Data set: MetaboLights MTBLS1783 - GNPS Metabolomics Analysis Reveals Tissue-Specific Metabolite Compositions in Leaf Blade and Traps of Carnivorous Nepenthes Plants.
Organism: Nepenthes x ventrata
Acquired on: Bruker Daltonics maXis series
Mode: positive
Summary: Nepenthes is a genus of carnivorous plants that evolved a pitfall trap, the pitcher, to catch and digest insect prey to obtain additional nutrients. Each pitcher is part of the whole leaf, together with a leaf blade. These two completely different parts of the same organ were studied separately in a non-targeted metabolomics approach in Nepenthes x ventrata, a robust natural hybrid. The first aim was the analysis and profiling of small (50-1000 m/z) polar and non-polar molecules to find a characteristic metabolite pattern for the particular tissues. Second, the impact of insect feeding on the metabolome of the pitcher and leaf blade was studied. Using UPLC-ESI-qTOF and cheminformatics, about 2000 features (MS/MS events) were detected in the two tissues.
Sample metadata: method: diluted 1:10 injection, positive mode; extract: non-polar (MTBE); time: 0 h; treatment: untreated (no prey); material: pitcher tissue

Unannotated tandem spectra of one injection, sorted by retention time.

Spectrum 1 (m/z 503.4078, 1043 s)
[57.070] 76; [59.063] 60; [85.099] 33; [121.035] 43; [121.081] 35; [133.101] 33; [135.038] 46; [145.003] 38; [145.029] 323; [155.175] 43; [177.055] 1000; [177.081] 40; [178.057] 243; [189.162] 39; [195.064] 542; [196.068] 44; [197.837] 51; [207.120] 48; [213.164] 55; [216.921] 32; [243.098] 49; [363.242] 40; [394.259] 30

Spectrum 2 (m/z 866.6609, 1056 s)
[59.059] 952; [109.063] 830; [197.153] 976; [263.135] 903; [270.976] 537; [352.904] 634; [357.869] 854; [399.062] 659; [460.092] 757; [659.725] 659; [686.614] 537; [723.341] 512; [778.743] 1000; [864.580] 586

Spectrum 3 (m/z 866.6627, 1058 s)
[121.103] 44; [123.115] 83; [146.985] 66; [181.122] 55; [223.949] 57; [293.136] 40; [360.993] 46; [466.250] 43; [500.323] 50; [526.921] 44; [536.776] 38; [658.936] 67; [686.617] 58; [704.629] 40; [705.613] 37; [730.528] 54; [866.672] 1000

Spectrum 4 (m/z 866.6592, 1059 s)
[104.992] 42; [137.093] 21; [216.918] 30; [386.157] 46; [447.143] 30; [500.337] 39; [501.333] 36; [528.314] 36; [686.602] 35; [866.669] 1000

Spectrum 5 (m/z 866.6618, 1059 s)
[135.113] 72; [186.999] 39; [216.929] 45; [297.131] 61; [471.270] 63; [500.327] 35; [527.307] 35; [866.674] 1000

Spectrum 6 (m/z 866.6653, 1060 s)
[490.253] 71; [528.297] 79; [541.356] 77; [686.585] 42; [738.740] 73; [769.043] 46; [866.676] 1000

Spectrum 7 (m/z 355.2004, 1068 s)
[82.945] 142; [86.096] 994; [87.100] 166; [87.114] 130; [91.054] 1000; [92.069] 46; [95.083] 68; [112.073] 102; [157.088] 72; [173.103] 90; [175.134] 50; [178.086] 64; [247.143] 176; [249.144] 78; [263.142] 116; [264.141] 62; [297.193] 80; [319.083] 96; [355.202] 538

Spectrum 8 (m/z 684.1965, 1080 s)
[73.047] 980; [91.055] 196; [147.065] 470; [149.046] 255; [149.064] 141; [150.045] 117; [207.033] 246; [221.083] 837; [222.089] 116; [225.043] 504; [239.093] 228; [240.092] 189; [267.001] 183; [281.052] 213; [285.012] 132; [299.061] 174; [326.971] 136; [341.018] 624; [342.014] 172; [355.071] 538; [356.071] 207; [359.032] 448; [360.026] 176; [400.982] 141; [418.997] 233; [429.090] 664; [430.086] 172; [684.202] 1000

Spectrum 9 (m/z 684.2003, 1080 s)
[73.047] 1000; [91.057] 393; [147.066] 897; [149.043] 539; [167.054] 223; [207.033] 429; [221.085] 760; [222.087] 157; [223.066] 210; [225.045] 311; [226.044] 191; [239.093] 373; [267.001] 807; [268.002] 227; [281.052] 161; [283.056] 152; [285.006] 167; [299.065] 296; [341.017] 927; [342.021] 172; [343.012] 232; [355.071] 350; [359.029] 320; [400.985] 281; [429.088] 772; [430.089] 283; [431.090] 206; [684.198] 822

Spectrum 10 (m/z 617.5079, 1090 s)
[45.032] 73; [80.948] 82; [95.086] 67; [97.063] 80; [100.045] 76; [141.088] 37; [239.148] 61; [247.021] 100; [270.038] 52; [305.974] 76; [334.993] 61; [337.263] 39; [361.264] 50; [403.173] 89; [411.248] 56; [415.089] 41; [447.331] 45; [533.324] 45; [561.000] 61; [614.754] 39; [615.463] 43; [615.511] 41; [617.510] 1000

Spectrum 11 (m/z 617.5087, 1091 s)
[85.070] 48; [95.085] 29; [107.083] 29; [109.101] 43; [115.074] 48; [165.164] 51; [173.989] 39; [176.889] 27; [247.162] 37; [313.269] 50; [334.290] 29; [335.259] 33; [339.282] 29; [340.297] 44; [489.909] 40; [505.181] 24; [531.617] 52; [537.233] 29; [583.991] 29; [592.817] 55; [615.290] 30; [615.491] 44; [617.511] 1000

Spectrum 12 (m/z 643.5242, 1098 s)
[59.059] 200; [72.090] 104; [89.063] 140; [95.084] 104; [97.063] 123; [111.005] 104; [145.051] 85; [172.981] 112; [226.953] 153; [227.128] 131; [231.102] 110; [265.254] 58; [293.174] 66; [361.270] 93; [487.372] 79; [519.467] 63; [583.383] 82; [601.472] 77; [643.530] 1000

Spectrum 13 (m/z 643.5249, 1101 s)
[69.072] 91; [71.090] 112; [80.946] 149; [87.045] 128; [117.054] 103; [285.282] 72; [300.297] 61; [319.159] 56; [337.273] 79; [338.279] 65; [342.319] 61; [511.376] 96; [624.955] 77; [643.525] 1000

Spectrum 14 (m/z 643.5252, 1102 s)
[58.073] 84; [87.046] 108; [121.099] 121; [123.014] 84; [137.133] 63; [163.116] 82; [163.156] 80; [177.010] 61; [184.113] 89; [304.926] 61; [316.896] 74; [336.929] 52; [386.110] 63; [391.851] 43; [424.892] 58; [438.900] 71; [453.249] 54; [482.914] 91; [542.344] 58; [574.539] 50; [586.923] 50; [616.838] 89; [641.529] 58; [641.670] 82; [643.529] 1000

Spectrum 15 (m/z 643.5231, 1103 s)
[57.071] 68; [59.060] 86; [64.980] 50; [85.113] 96; [89.063] 48; [111.118] 77; [123.116] 93; [125.095] 70; [131.070] 61; [175.148] 38; [179.166] 68; [205.149] 102; [240.967] 45; [254.976] 55; [269.228] 61; [271.988] 43; [294.956] 62; [304.079] 61; [315.029] 38; [341.292] 73; [401.930] 61; [432.912] 41; [473.008] 48; [529.391] 55; [532.371] 75; [575.341] 59; [625.602] 39; [643.521] 1000

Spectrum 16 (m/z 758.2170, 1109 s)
[73.046] 437; [147.066] 588; [149.043] 1000; [151.088] 139; [167.056] 141; [184.074] 202; [200.949] 154; [207.034] 265; [208.028] 184; [221.085] 404; [223.071] 169; [225.042] 323; [239.096] 217; [267.000] 220; [281.054] 720; [282.053] 202; [285.001] 131; [296.106] 136; [299.063] 280; [326.965] 442; [341.020] 520; [343.019] 136; [355.068] 321; [356.072] 199; [361.019] 139; [415.041] 141; [503.107] 167; [758.219] 396

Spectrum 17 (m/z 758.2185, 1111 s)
[73.046] 401; [91.057] 216; [147.065] 564; [149.045] 467; [167.054] 176; [207.033] 331; [221.084] 481; [223.065] 108; [225.040] 204; [239.095] 179; [240.094] 134; [281.051] 1000; [282.051] 467; [299.061] 294; [326.969] 187; [341.019] 305; [342.018] 204; [344.978] 213; [355.071] 347; [356.072] 141; [359.029] 150; [360.026] 110; [415.039] 351; [429.093] 333; [503.109] 231; [504.106] 242; [505.104] 170; [758.223] 549

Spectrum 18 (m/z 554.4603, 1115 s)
[59.061] 55; [135.046] 45; [139.077] 24; [158.962] 70; [162.136] 45; [165.052] 42; [272.897] 37; [313.145] 37; [313.308] 32; [423.373] 43; [425.134] 25; [441.847] 21; [466.417] 42; [523.880] 30; [552.939] 26; [554.462] 1000

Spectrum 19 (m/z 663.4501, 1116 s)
[57.073] 71; [81.069] 47; [90.987] 58; [91.054] 48; [113.094] 51; [214.889] 58; [264.170] 48; [307.111] 104; [327.081] 75; [335.226] 50; [363.189] 61; [383.144] 337; [384.133] 64; [398.871] 48; [439.201] 679; [440.205] 406; [448.109] 51; [495.265] 1000; [496.270] 306; [496.319] 48; [497.276] 83; [544.577] 51; [551.330] 243; [552.327] 100; [607.526] 57; [608.396] 71; [609.389] 48; [663.451] 310

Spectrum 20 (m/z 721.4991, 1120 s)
[59.061] 1000; [60.064] 102; [82.945] 72; [159.114] 78; [224.961] 59; [227.200] 125; [233.151] 51; [273.091] 53; [303.959] 102; [584.870] 57; [605.595] 44; [607.441] 53; [620.370] 66; [661.390] 87; [719.376] 85; [719.491] 42

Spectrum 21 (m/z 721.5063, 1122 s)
[59.061] 1000; [60.064] 80; [61.074] 49; [90.974] 58; [104.989] 79; [239.123] 42; [291.266] 37; [368.882] 73; [430.922] 65; [447.205] 89; [451.949] 45; [552.387] 65; [633.518] 44; [719.632] 54; [721.511] 127

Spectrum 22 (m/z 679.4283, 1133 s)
[57.073] 108; [58.072] 101; [120.995] 67; [161.099] 110; [227.207] 87; [249.012] 94; [273.144] 63; [330.817] 78; [332.272] 105; [343.024] 67; [343.060] 65; [399.118] 121; [417.108] 76; [451.164] 74; [455.180] 679; [455.340] 83; [469.000] 92; [511.244] 1000; [512.254] 325; [553.066] 110; [567.296] 101; [567.321] 105; [568.316] 65; [612.992] 76; [623.369] 108; [624.368] 197; [672.848] 70; [679.434] 175

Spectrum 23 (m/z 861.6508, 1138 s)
[46.064] 54; [107.085] 105; [219.101] 100; [224.905] 63; [253.056] 80; [315.002] 56; [439.257] 49; [465.275] 73; [508.914] 78; [795.501] 78; [796.978] 56; [843.053] 56; [861.661] 1000

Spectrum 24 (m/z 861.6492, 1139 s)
[59.061] 62; [139.111] 51; [141.091] 62; [191.181] 49; [197.079] 55; [216.181] 75; [245.151] 80; [255.229] 42; [304.274] 47; [310.931] 56; [399.387] 42; [465.295] 55; [521.029] 42; [617.379] 40; [795.526] 51; [861.659] 1000

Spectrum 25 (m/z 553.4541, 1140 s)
[64.979] 79; [69.051] 120; [74.095] 122; [86.096] 100; [141.053] 53; [159.118] 96; [193.048] 84; [235.243] 53; [246.926] 67; [265.151] 65; [348.247] 72; [362.342] 69; [385.330] 91; [454.297] 81; [551.631] 55; [553.457] 1000

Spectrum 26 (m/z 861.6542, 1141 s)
[101.115] 152; [123.099] 82; [125.099] 87; [164.149] 80; [176.147] 103; [311.925] 62; [369.886] 54; [398.385] 54; [465.276] 87; [465.305] 77; [622.958] 82; [759.812] 144; [840.667] 80; [861.660] 1000

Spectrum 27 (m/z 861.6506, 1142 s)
[88.976] 54; [95.086] 80; [148.135] 61; [172.982] 59; [197.081] 104; [218.921] 74; [362.928] 87; [445.394] 54; [465.284] 228; [466.279] 46; [799.757] 93; [803.351] 54; [842.510] 56; [861.659] 1000

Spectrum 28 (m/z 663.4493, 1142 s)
[57.071] 129; [77.041] 63; [114.100] 54; [119.085] 60; [140.149] 50; [147.116] 54; [172.975] 67; [199.183] 56; [263.263] 54; [305.172] 70; [327.072] 95; [363.177] 50; [383.138] 239; [384.149] 54; [415.887] 62; [425.004] 52; [439.203] 596; [440.206] 335; [441.199] 77; [495.268] 1000; [496.268] 481; [496.325] 59; [497.280] 87; [551.329] 76; [552.327] 105; [606.929] 56; [607.402] 85; [663.457] 599

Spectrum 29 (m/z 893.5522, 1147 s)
[118.970] 38; [226.949] 27; [231.101] 33; [252.085] 28; [370.009] 29; [441.276] 32; [492.851] 37; [508.780] 53; [539.241] 1000; [540.244] 317; [543.223] 30; [554.262] 50; [583.215] 43; [615.263] 89; [616.258] 106; [624.842] 36; [893.562] 143

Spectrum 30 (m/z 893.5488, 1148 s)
[59.060] 47; [172.981] 31; [176.038] 28; [285.069] 23; [375.215] 22; [527.208] 27; [537.227] 25; [538.234] 50; [539.107] 24; [539.243] 1000; [539.974] 47; [540.246] 326; [541.247] 85; [542.230] 59; [572.270] 40; [583.231] 36; [611.813] 26; [615.255] 86; [615.781] 22; [616.254] 80; [616.341] 26; [648.551] 25; [674.853] 27; [716.837] 24; [760.798] 30; [864.799] 23; [891.733] 34; [893.558] 238

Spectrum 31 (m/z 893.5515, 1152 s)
[537.219] 20; [539.242] 1000; [539.305] 21; [540.244] 287; [541.242] 65; [542.246] 24; [555.237] 21; [570.271] 37; [583.232] 28; [615.257] 142; [616.263] 51; [893.556] 109

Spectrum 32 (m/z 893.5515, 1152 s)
[256.077] 25; [538.239] 29; [539.241] 1000; [539.310] 35; [540.245] 284; [540.298] 22; [541.260] 43; [542.259] 20; [570.258] 28; [583.232] 56; [585.236] 22; [614.248] 21; [615.259] 211; [616.261] 34; [893.563] 212

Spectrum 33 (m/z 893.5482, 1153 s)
[526.918] 28; [538.230] 39; [539.241] 1000; [539.294] 36; [540.244] 377; [541.245] 52; [542.226] 20; [556.233] 22; [570.253] 25; [583.231] 92; [615.259] 165; [616.257] 89; [893.559] 164

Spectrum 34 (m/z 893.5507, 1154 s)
[539.241] 1000; [540.243] 250; [541.250] 66; [542.230] 28; [570.261] 21; [615.263] 92; [616.265] 46; [893.555] 106

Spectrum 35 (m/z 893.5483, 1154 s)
[415.676] 21; [538.234] 29; [539.242] 1000; [540.242] 366; [541.220] 36; [541.256] 49; [542.239] 32; [555.230] 30; [583.225] 26; [614.243] 27; [615.258] 145; [616.261] 44; [893.558] 146

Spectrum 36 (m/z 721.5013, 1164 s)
[59.060] 1000; [59.074] 176; [60.079] 100; [99.042] 88; [210.900] 65; [248.957] 88; [257.240] 91; [316.948] 93; [325.144] 95; [428.844] 53; [495.269] 86; [520.038] 70; [551.319] 63

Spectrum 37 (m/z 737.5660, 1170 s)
[59.060] 113; [101.115] 131; [127.147] 71; [132.984] 73; [133.085] 89; [217.078] 89; [243.213] 102; [339.270] 52; [417.890] 87; [443.288] 100; [462.864] 87; [495.255] 94; [522.028] 63; [586.166] 68; [735.362] 71; [737.568] 1000

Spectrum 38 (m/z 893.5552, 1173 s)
[59.063] 61; [170.113] 85; [226.953] 72; [240.964] 76; [301.196] 59; [339.225] 72; [427.171] 57; [431.520] 72; [466.866] 82; [485.227] 97; [485.278] 68; [520.953] 80; [538.236] 127; [539.242] 1000; [540.249] 446; [541.246] 199; [546.763] 61; [583.227] 72; [584.228] 70; [585.232] 104; [589.005] 74; [614.247] 156; [615.257] 347; [615.498] 66; [616.265] 188; [617.275] 66; [626.994] 66; [893.558] 484

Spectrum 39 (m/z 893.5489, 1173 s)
[59.049] 33; [59.061] 48; [318.851] 57; [398.229] 40; [415.859] 29; [512.259] 68; [528.209] 33; [538.316] 39; [538.384] 27; [539.028] 35; [539.076] 29; [539.243] 1000; [540.245] 331; [540.317] 43; [541.215] 26; [541.245] 57; [555.234] 53; [584.240] 59; [585.229] 37; [593.446] 31; [614.264] 64; [614.703] 27; [615.256] 241; [615.374] 29; [616.272] 152; [617.275] 78; [758.765] 29; [858.912] 43

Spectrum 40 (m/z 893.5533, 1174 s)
[90.974] 47; [197.083] 50; [256.936] 36; [273.029] 59; [329.245] 43; [462.215] 58; [470.421] 47; [511.248] 33; [515.856] 86; [539.239] 1000; [540.250] 299; [541.247] 207; [570.259] 66; [583.224] 51; [613.221] 49; [614.254] 43; [615.167] 43; [615.264] 149; [616.262] 68; [617.266] 47; [751.962] 58; [793.409] 26

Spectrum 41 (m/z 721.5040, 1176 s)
[59.061] 1000; [121.100] 71; [122.987] 63; [161.016] 67; [187.994] 73; [193.089] 87; [214.965] 79; [216.925] 67; [226.952] 41; [235.936] 79; [391.359] 67; [397.279] 142; [434.908] 81; [579.354] 69; [585.861] 55; [607.390] 45; [615.926] 49; [719.311] 45; [721.508] 45

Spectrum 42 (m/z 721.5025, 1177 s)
[59.061] 1000; [90.980] 61; [151.076] 80; [158.963] 72; [225.007] 51; [243.061] 49; [327.079] 47; [397.143] 63; [397.271] 104; [398.286] 57; [412.141] 57; [430.918] 51; [434.899] 93; [549.340] 55; [600.868] 61

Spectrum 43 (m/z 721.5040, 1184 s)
[59.061] 1000; [60.072] 113; [104.991] 118; [106.951] 73; [195.143] 128; [199.110] 136; [216.916] 83; [226.951] 113; [235.144] 83; [246.924] 86; [329.244] 88; [374.955] 68; [430.909] 71; [451.052] 68; [485.146] 83; [591.241] 71; [629.290] 86; [718.642] 58; [719.475] 58; [721.501] 181

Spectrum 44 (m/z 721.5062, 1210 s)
[59.060] 1000; [213.085] 76; [226.953] 149; [227.206] 72; [240.970] 45; [243.936] 60; [253.142] 93; [270.979] 52; [302.956] 109; [344.845] 41; [376.942] 56; [391.046] 45; [450.906] 93; [481.210] 43; [508.896] 43; [655.825] 70; [674.266] 64; [719.585] 48; [721.517] 141

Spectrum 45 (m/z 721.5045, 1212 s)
[59.060] 1000; [60.062] 53; [171.136] 100; [201.164] 70; [240.966] 184; [244.956] 61; [288.159] 72; [397.280] 78; [401.958] 53; [482.972] 47; [658.385] 74; [719.336] 45; [719.527] 59; [721.515] 96

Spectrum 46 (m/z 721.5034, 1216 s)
[59.061] 1000; [226.953] 90; [230.001] 98; [237.108] 88; [242.970] 61; [253.057] 58; [287.125] 74; [308.960] 88; [312.263] 106; [347.142] 53; [363.925] 64; [397.282] 117; [406.896] 90; [427.333] 69; [431.283] 74; [445.231] 82; [487.284] 69; [495.279] 82; [515.845] 101; [550.383] 111; [665.528] 90; [719.517] 64; [721.510] 85

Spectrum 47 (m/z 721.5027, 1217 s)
[59.061] 1000; [141.065] 84; [158.964] 112; [161.018] 68; [204.916] 94; [216.921] 82; [232.936] 121; [326.023] 57; [376.091] 59; [394.880] 47; [397.279] 49; [445.910] 76; [450.871] 57; [455.434] 86; [490.874] 57; [534.791] 57; [552.333] 61; [719.583] 41

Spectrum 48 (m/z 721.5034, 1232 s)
[59.061] 1000; [123.080] 107; [123.116] 62; [174.963] 93; [184.058] 67; [186.109] 89; [191.063] 64; [216.923] 64; [219.100] 91; [224.031] 64; [226.953] 53; [229.977] 44; [277.163] 44; [304.915] 62; [316.977] 96; [333.190] 64; [422.884] 53; [430.915] 44; [495.273] 80; [631.407] 82; [647.695] 56; [664.434] 47; [706.408] 53; [721.512] 113

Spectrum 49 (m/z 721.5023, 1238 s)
[59.018] 115; [59.061] 1000; [90.976] 89; [95.083] 63; [203.146] 113; [226.956] 57; [271.085] 63; [408.899] 39; [448.915] 54; [721.506] 128

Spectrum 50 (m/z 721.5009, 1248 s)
[59.060] 1000; [71.084] 124; [90.976] 74; [216.914] 90; [240.967] 50; [248.880] 74; [258.904] 79; [263.008] 52; [267.163] 97; [302.958] 70; [331.115] 54; [372.062] 63; [376.940] 86; [397.279] 45; [403.216] 59; [407.370] 65; [584.967] 108; [638.870] 52; [639.077] 54; [652.883] 56; [721.509] 126

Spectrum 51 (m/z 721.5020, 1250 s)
[59.061] 1000; [60.057] 103; [60.079] 96; [82.942] 68; [172.979] 82; [223.995] 64; [226.958] 162; [242.964] 55; [368.912] 62; [383.145] 82; [415.110] 48; [430.906] 57; [483.384] 53; [486.245] 46; [506.457] 59; [586.803] 48; [596.815] 71; [603.100] 57; [721.505] 148
